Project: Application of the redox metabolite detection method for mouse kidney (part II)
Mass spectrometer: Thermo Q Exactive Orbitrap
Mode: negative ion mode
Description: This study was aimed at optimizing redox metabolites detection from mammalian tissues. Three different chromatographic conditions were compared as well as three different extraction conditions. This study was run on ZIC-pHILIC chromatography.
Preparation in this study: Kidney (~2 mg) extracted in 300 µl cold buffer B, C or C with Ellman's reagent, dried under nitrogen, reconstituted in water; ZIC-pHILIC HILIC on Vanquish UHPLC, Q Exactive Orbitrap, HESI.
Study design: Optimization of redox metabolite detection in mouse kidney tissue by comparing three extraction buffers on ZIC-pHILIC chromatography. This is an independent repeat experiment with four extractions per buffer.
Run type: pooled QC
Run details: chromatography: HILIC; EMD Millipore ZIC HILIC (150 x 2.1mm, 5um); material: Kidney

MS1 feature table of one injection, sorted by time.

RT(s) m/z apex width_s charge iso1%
653 239.004 1.0e5 16 - -
653 480.983 9.8e4 10 - -
653 555.108 9.7e4 9 1 10
653 125.024 9.1e4 28 - -
653 527.958 9.0e4 15 - -
653 351.038 8.9e4 9 - -
653 245.028 8.9e4 14 - -
653 244.970 7.6e4 5 - -
653 205.052 7.3e4 24 - -
653 113.061 7.1e4 30 - -
653 342.948 6.4e4 7 - -
653 200.174 6.3e4 94 - -
653 199.098 6.2e4 37 - -
653 348.944 6.1e4 16 - -
653 245.125 5.9e4 11 - -
653 223.134 4.9e4 15 - -
653 256.995 4.9e4 7 - -
653 244.961 4.9e4 27 - -
653 600.942 4.8e4 9 - -
653 332.062 4.6e4 9 - -
654 310.988 4.4e5 21 1 9
655 135.025 3.5e5 15 - -
655 361.008 1.9e5 26 - -
655 206.989 1.7e5 22 - -
655 219.049 1.5e5 17 - -
655 219.036 1.0e5 17 - -
655 166.023 9.0e4 165 - -
655 224.033 6.9e4 17 - -
655 234.158 6.2e4 7 - -
655 365.084 5.6e4 14 - -
655 307.002 5.3e4 7 - -
657 317.147 1.3e5 16 - -
657 342.938 7.0e4 16 - -
657 431.030 4.9e4 15 - -
658 135.035 2.7e5 11 - -
658 388.966 1.9e5 22 1 20
658 176.020 1.8e5 15 - -
658 505.988 1.2e5 19 1 7
658 468.915 9.3e4 18 - -
658 368.008 8.7e4 8 - -
658 221.012 8.6e4 15 - -
658 263.475 8.0e4 10 - -
658 230.000 7.8e4 17 - -
658 578.961 7.1e4 15 - -
658 250.978 6.8e4 21 - -
658 104.035 6.5e4 11 - -
658 325.519 6.3e4 10 - -
658 567.054 6.1e4 13 - -
658 110.025 6.1e4 76 - -
658 588.035 5.8e4 7 - -
658 363.068 5.8e4 17 - -
658 652.048 5.5e4 11 - -
658 360.011 5.0e4 10 - -
658 387.970 4.8e4 14 - -
660 282.020 2.2e5 12 - -
660 239.023 1.1e5 11 - -
660 135.045 9.5e4 115 - -
660 284.954 9.2e4 14 - -
660 290.971 8.0e4 25 - -
660 366.108 7.0e4 12 - -
660 137.941 6.3e4 20 - -
660 350.926 5.4e4 7 - -
660 159.066 5.1e4 39 - -
660 289.140 5.0e4 13 - -
660 262.972 5.0e4 13 - -
661 587.031 1.3e5 15 - -
662 482.102 2.9e5 18 1 18
662 566.052 2.0e5 14 - -
662 393.011 1.2e5 23 - -
662 265.148 1.1e5 65 - -
662 152.927 8.6e4 54 - -
662 402.996 8.6e4 14 - -
662 135.038 7.7e4 15 - -
662 189.052 6.8e4 15 - -
662 367.052 6.6e4 24 - -
662 141.092 6.4e4 61 - -
662 353.009 6.1e4 7 - -
662 254.989 5.7e4 22 - -
662 143.035 5.0e4 41 - -
662 268.989 4.7e4 7 - -
664 240.547 8.5e4 12 - -
664 187.061 5.1e4 24 - -
664 213.143 5.1e4 13 - -
664 297.153 4.7e4 5 - -
666 78.959 2.9e5 7 - -
666 230.997 1.8e5 14 1 11
666 454.076 1.1e5 11 1 21
666 239.140 5.7e4 63 - -
666 332.110 5.6e4 14 - -
666 178.096 5.3e4 11 - -
666 481.168 5.2e4 14 - -
666 356.943 4.9e4 12 - -
669 384.033 2.8e5 14 1 12
669 180.522 2.2e5 17 - -
669 177.546 1.3e5 15 - -
669 136.962 7.4e4 63 - -
669 146.025 6.0e4 52 - -
669 390.981 6.0e4 23 - -
669 116.080 5.7e4 59 - -
669 136.950 5.6e4 33 - -
669 150.002 5.5e4 52 - -
669 174.017 5.1e4 35 - -
669 127.040 5.0e4 61 - -
669 400.063 4.7e4 13 - -
670 482.010 6.1e4 14 - -
670 460.028 5.3e4 16 - -
671 378.081 2.7e5 14 1 25
671 406.015 8.7e4 12 - -
671 289.115 7.6e4 10 - -
671 310.008 5.8e4 12 - -
671 536.069 5.3e4 13 - -
671 206.031 5.1e4 26 - -
671 153.092 4.7e4 17 - -
671 196.929 4.6e4 41 - -
673 742.071 4.8e5 13 1 28
673 78.959 2.2e5 11 - -
673 192.920 1.0e5 57 - -
673 764.055 6.5e4 13 - -
673 170.997 4.8e4 54 - -
675 309.506 2.0e5 14 - -
675 192.023 7.0e4 37 - -
675 294.029 6.4e4 15 - -
675 122.033 6.1e4 59 - -
677 259.022 4.2e5 15 1 7
677 184.986 3.2e5 24 - -
677 237.124 1.8e5 69 - -
677 118.999 1.5e5 20 - -
677 203.104 1.0e5 15 - -
677 235.953 8.5e4 46 - -
677 148.033 6.9e4 17 - -
677 103.040 6.0e4 50 - -
677 241.012 5.9e4 8 - -
677 111.020 5.1e4 13 - -
677 130.023 5.0e4 33 - -
677 465.028 4.9e4 13 - -
679 154.947 2.6e5 17 - -
679 481.001 2.1e5 13 - -
679 482.996 9.4e4 15 1 24
679 469.045 8.8e4 13 1 29
679 258.891 6.6e4 24 - -
679 294.179 6.6e4 50 - -
679 137.040 5.9e4 9 - -
679 254.015 5.5e4 23 - -
681 447.063 2.4e5 13 1 15
682 297.070 1.4e5 11 1 19
682 318.095 7.8e4 13 1 6
682 239.996 6.5e4 10 - -
682 319.053 5.4e4 11 - -
682 208.934 5.0e4 39 - -
684 146.046 2.7e5 9 - -
684 127.076 5.9e4 61 - -
684 368.060 5.7e4 14 - -
684 121.041 4.9e4 59 - -
686 90.971 5.3e5 11 - -
686 263.041 4.2e5 20 1 7
686 168.981 2.1e5 15 - -
686 78.959 1.9e5 11 - -
686 285.023 1.8e5 18 - -
686 535.084 8.6e4 14 2 64
686 325.016 7.1e4 15 - -
686 183.103 6.3e4 54 - -
686 102.056 5.8e4 57 - -
686 344.160 5.0e4 13 - -
686 261.073 4.7e4 12 - -
686 203.056 4.7e4 48 - -
688 190.036 2.3e5 17 - -
688 295.885 5.3e4 65 - -
688 238.870 4.6e4 50 - -
689 331.070 5.2e4 11 - -
690 146.046 5.0e5 11 1 8
690 173.957 2.2e5 48 - -
690 232.925 1.9e5 40 - -
690 361.019 7.7e4 19 - -
690 166.957 5.8e4 48 - -
690 96.985 5.8e4 65 - -
690 383.000 5.6e4 16 - -
691 309.087 4.8e5 12 1 10
691 290.099 8.4e4 12 - -
692 96.977 2.3e5 50 - -
692 189.088 7.1e4 13 - -
692 235.121 6.3e4 20 - -
692 353.005 6.2e4 15 - -
692 176.942 5.9e4 50 - -
692 336.899 5.3e4 35 - -
695 174.955 1.4e5 50 - -
695 134.973 4.8e4 37 - -
695 141.056 4.8e4 50 - -
695 199.098 4.7e4 24 - -
697 224.916 1.5e5 50 - -
697 270.939 1.2e5 15 - -
697 264.908 6.4e4 43 - -
697 205.035 5.4e4 20 - -
699 150.962 1.0e5 13 - -
699 166.975 9.8e4 13 - -
699 110.970 8.5e4 15 - -
699 216.934 8.1e4 17 - -
699 194.940 5.7e4 41 - -
699 204.999 4.8e4 22 - -
701 210.972 5.4e5 15 - -
701 254.982 5.3e5 20 1 8
701 287.953 2.5e5 14 - -
701 313.004 1.9e5 36 1 8
701 209.976 1.5e5 15 - -
701 152.989 1.2e5 41 - -
701 289.949 1.2e5 14 1 18
701 366.927 1.1e5 15 1 35
701 200.965 7.2e4 13 - -
701 290.946 6.5e4 13 - -
701 184.968 6.3e4 57 - -
701 184.938 6.0e4 13 - -
701 262.953 5.9e4 12 - -
701 312.008 5.6e4 25 - -
703 96.960 3.0e5 11 - -
703 78.959 1.4e5 22 - -
703 321.131 5.1e4 12 - -
703 348.917 4.7e4 17 - -
706 272.883 1.5e5 48 - -
706 216.981 9.4e4 24 - -
706 313.931 5.7e4 6 - -
708 305.069 3.0e5 13 2 29
708 273.002 1.3e5 11 - -
708 588.076 6.2e4 12 1 26
708 107.050 4.7e4 28 - -
709 633.129 1.5e5 13 1 28
710 216.919 1.0e5 11 - -
710 192.911 8.7e4 24 - -
710 168.964 8.5e4 15 - -
710 655.111 7.0e4 11 - -
710 667.066 6.9e4 15 1 25
710 240.871 6.7e4 21 - -
710 198.004 6.7e4 24 - -
710 351.057 6.1e4 9 - -
710 236.912 5.3e4 16 - -
712 118.942 4.2e5 17 - -
712 158.935 2.1e5 20 - -
712 216.909 1.6e5 13 - -
712 195.906 1.2e5 61 - -
712 186.004 1.1e5 11 - -
712 117.929 1.0e5 70 - -
712 199.000 8.2e4 59 - -
712 98.956 8.0e4 11 - -
712 99.045 6.1e4 44 - -
712 247.057 6.0e4 11 - -
712 665.217 5.7e4 12 1 36
712 75.045 4.8e4 59 - -
713 258.882 5.7e4 8 - -
714 224.906 1.6e5 15 - -
714 152.918 8.4e4 13 - -
714 238.901 7.0e4 15 - -
714 189.040 6.7e4 13 - -
714 154.015 5.2e4 20 - -
714 260.873 5.2e4 9 - -
719 96.977 2.2e5 33 - -
719 264.899 7.6e4 16 - -
719 221.182 6.3e4 13 - -
719 256.890 5.1e4 9 - -
719 234.158 4.9e4 11 - -
719 555.129 4.9e4 7 - -
720 554.124 7.6e4 15 - -
721 297.912 2.2e5 25 - -
721 198.999 1.3e5 13 - -
721 442.017 1.2e5 14 1 6
721 169.123 8.8e4 24 - -
721 145.123 8.1e4 33 - -
721 155.071 7.3e4 46 - -
721 339.200 6.3e4 7 - -
721 317.936 5.4e4 7 - -
721 358.881 5.0e4 9 - -
721 310.877 5.0e4 9 - -
721 463.998 4.9e4 7 - -
723 157.014 3.0e5 15 - -
723 293.937 1.2e5 22 - -
723 149.097 9.8e4 83 - -
723 220.972 6.7e4 9 - -
723 276.558 5.9e4 7 - -
723 220.147 4.9e4 7 - -
723 257.924 4.7e4 7 - -
725 213.981 3.0e5 33 - -
725 110.991 2.3e5 22 - -
725 197.974 2.1e5 28 - -
725 80.965 1.9e5 238 - -
725 157.087 1.6e5 218 - -
725 136.994 1.2e5 9 - -
725 108.992 1.2e5 22 - -
725 359.909 1.1e5 14 - -
725 169.087 1.0e5 13 - -
725 138.941 8.8e4 39 - -
725 280.904 6.9e4 10 - -
725 227.071 6.7e4 14 - -
725 154.997 6.0e4 9 - -
726 341.907 5.0e4 11 - -
727 98.490 2.9e5 20 - -
727 325.933 2.0e5 22 - -
727 198.002 1.6e5 11 - -
727 205.035 1.2e5 17 - -
727 254.919 1.0e5 7 - -
727 153.992 8.4e4 17 - -
727 256.890 6.6e4 7 - -
727 339.928 5.6e4 17 - -
727 346.877 5.0e4 7 - -
728 280.873 6.2e4 19 - -
729 198.986 5.5e5 24 - -
729 259.961 3.3e5 23 - -
729 338.989 1.4e5 16 - -
729 240.871 1.0e5 8 - -
729 213.143 7.4e4 26 - -
729 268.924 6.1e4 7 - -
729 200.174 6.0e4 33 - -
729 400.868 4.9e4 7 - -
731 253.944 1.1e5 15 - -
731 275.935 8.5e4 16 - -
732 151.994 2.5e5 24 - -
732 107.991 2.2e5 17 - -
732 124.994 1.4e5 15 - -
732 135.986 9.8e4 17 - -
732 235.943 9.2e4 11 - -
732 277.959 7.8e4 16 - -
732 361.910 6.4e4 9 - -
732 125.995 6.4e4 17 - -
732 221.182 6.3e4 7 - -
732 152.927 6.2e4 63 - -
732 418.963 5.9e4 13 - -
732 306.897 5.7e4 7 - -
734 197.994 4.8e5 28 - -
734 197.999 2.5e5 24 - -
734 166.054 2.1e5 113 - -
734 265.148 1.6e5 4 - -
734 179.056 1.3e5 9 - -
734 365.926 1.1e5 21 - -
734 604.071 9.5e4 9 - -
734 281.969 8.2e4 19 - -
734 317.945 7.0e4 17 - -
734 127.040 6.6e4 17 - -
734 159.066 6.4e4 57 - -
734 490.874 6.2e4 7 - -
734 282.252 6.1e4 11 - -
734 279.233 6.1e4 7 - -
734 221.964 5.2e4 11 - -
734 401.903 5.0e4 11 - -
734 370.872 4.9e4 7 - -
734 220.972 4.8e4 7 - -
735 362.051 4.7e4 9 - -
736 73.029 3.0e5 96 - -
736 320.896 1.3e5 5 - -
736 230.530 1.1e5 7 - -
736 138.020 1.0e5 122 - -
736 462.067 9.3e4 15 - -
736 118.951 7.6e4 9 - -
736 250.153 7.4e4 7 - -
736 223.028 6.7e4 21 - -
736 220.147 5.4e4 23 - -
736 111.045 4.9e4 24 - -
736 237.967 4.6e4 9 - -
738 89.024 3.8e5 67 - -
738 94.993 2.0e5 81 - -
738 298.914 1.5e5 164 - -
738 156.954 7.7e4 11 - -
738 134.961 7.2e4 9 - -
738 185.118 6.4e4 28 - -
738 409.173 5.4e4 7 - -
738 239.140 5.4e4 29 - -
738 75.045 5.0e4 20 - -
740 192.920 8.7e4 105 - -
740 99.009 7.7e4 24 - -
740 96.985 5.4e4 115 - -
740 371.066 5.2e4 12 - -
743 173.009 2.2e5 15 - -
743 174.947 6.9e4 44 - -
745 122.968 5.2e5 70 - -
745 135.030 2.3e5 33 - -
745 394.966 2.2e5 4 - -
745 209.030 7.7e4 46 - -
745 161.009 5.7e4 33 - -
745 88.988 5.6e4 15 - -
745 313.004 5.0e4 40 - -
745 132.030 4.8e4 13 - -
747 625.189 6.5e4 16 1 29
747 336.899 6.1e4 110 - -
747 260.929 5.5e4 33 - -
747 176.942 4.8e4 44 - -
749 394.965 4.0e5 4 - -
749 179.056 2.1e5 11 - -
749 145.014 1.5e5 61 - -
749 264.908 6.7e4 84 - -
753 173.957 2.5e5 113 - -
753 174.955 1.7e5 112 - -
753 394.966 9.5e4 6 - -
753 294.179 5.9e4 114 - -
756 229.959 2.7e5 28 1 8
756 198.004 1.7e5 57 - -
760 147.030 2.4e5 92 - -
760 216.015 6.1e4 17 - -
762 116.983 8.7e4 24 - -
762 112.999 5.9e4 120 - -
762 176.028 5.5e4 17 - -
764 113.024 7.3e4 50 - -
764 402.995 5.6e4 13 - -
764 321.983 4.9e4 9 - -
765 601.010 2.2e5 14 1 18
765 289.010 8.9e4 13 - -
